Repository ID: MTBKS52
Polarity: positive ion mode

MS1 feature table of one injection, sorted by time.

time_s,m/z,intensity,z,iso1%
309,114.976,1.2e1,-,-
309,171.996,1.0e1,-,-
309,117.968,7.1e0,-,-
310,639.151,5.3e1,1,25
311,145.933,1.1e1,-,-
311,139.023,8.1e0,-,-
311,588.282,1.4e1,-,-
313,186.956,3.7e1,-,-
313,503.160,2.6e1,-,-
314,105.041,1.2e1,-,-
314,112.960,1.1e1,-,-
315,115.968,1.1e1,-,-
316,891.111,2.7e1,-,-
316,858.105,1.2e1,-,-
316,100.517,1.7e1,-,-
317,401.141,1.7e1,-,-
317,130.015,1.7e1,-,-
318,829.119,5.5e1,-,-
318,1530.188,2.8e1,-,-
318,633.038,2.7e1,-,-
318,1007.143,2.3e1,-,-
318,522.218,2.1e1,-,-
318,633.027,1.9e1,-,-
318,497.236,1.3e1,-,-
319,956.151,1.1e1,-,-
320,177.055,7.1e0,-,-
320,111.988,1.9e1,-,-
320,156.969,1.2e1,-,-
321,128.952,4.2e1,-,-
322,520.196,1.1e1,-,-
322,141.963,3.9e1,-,-
323,130.971,5.7e1,-,-
323,169.976,1.5e1,-,-
323,241.880,9.1e0,-,-
323,469.010,7.1e0,-,-
325,171.992,2.0e1,-,-
326,112.020,2.6e1,-,-
327,130.015,1.5e1,-,-
327,117.939,1.1e1,-,-
327,169.983,1.0e1,-,-
327,102.018,2.1e1,-,-
328,659.162,6.2e1,-,-
329,159.969,8.6e0,-,-
330,114.977,1.1e1,-,-
331,744.159,3.4e1,-,-
331,771.155,2.2e1,1,32
331,746.145,2.4e1,-,-
331,100.517,1.0e1,-,-
332,775.169,1.1e1,-,-
332,156.968,1.0e1,-,-
334,145.929,1.1e1,-,-
334,557.136,3.5e1,-,-
335,115.970,1.4e1,-,-
336,111.024,4.6e1,-,-
337,130.011,2.0e1,-,-
338,171.992,1.3e1,-,-
338,169.973,1.2e1,-,-
339,114.973,1.5e1,-,-
339,117.941,1.2e1,-,-
339,143.043,7.0e0,-,-
341,112.020,2.0e1,-,-
341,567.124,4.6e1,1,33
341,111.990,2.4e1,-,-
342,145.935,1.1e1,-,-
343,580.095,1.0e1,-,-
343,774.169,9.1e0,-,-
343,741.156,1.3e1,-,-
344,139.995,9.8e0,-,-
345,186.958,3.5e1,-,-
345,130.012,1.9e1,-,-
345,771.152,4.8e1,-,-
346,213.146,2.7e1,-,-
346,429.979,1.4e1,-,-
346,139.987,1.2e1,-,-
346,114.982,7.1e0,-,-
348,158.004,3.7e1,-,-
349,156.968,1.2e1,-,-
350,115.968,1.8e1,-,-
350,159.966,1.8e1,-,-
351,116.980,7.1e0,-,-
352,114.971,8.1e0,-,-
352,102.022,2.5e1,-,-
353,141.962,4.2e1,-,-
353,169.982,1.3e1,-,-
353,112.961,1.0e1,-,-
353,1552.147,7.1e0,-,-
354,139.041,3.5e1,-,-
355,110.026,1.7e1,-,-
356,117.960,6.9e0,-,-
357,1707.857,1.6e1,-,-
357,689.143,1.2e1,-,-
357,1280.937,9.4e0,-,-
357,1467.096,1.8e1,-,-
357,145.934,1.2e1,-,-
358,114.975,1.1e1,-,-
359,211.130,2.7e1,-,-
359,111.988,2.1e1,-,-
360,159.958,8.5e0,-,-
361,130.014,1.8e1,-,-
361,156.961,9.8e0,-,-
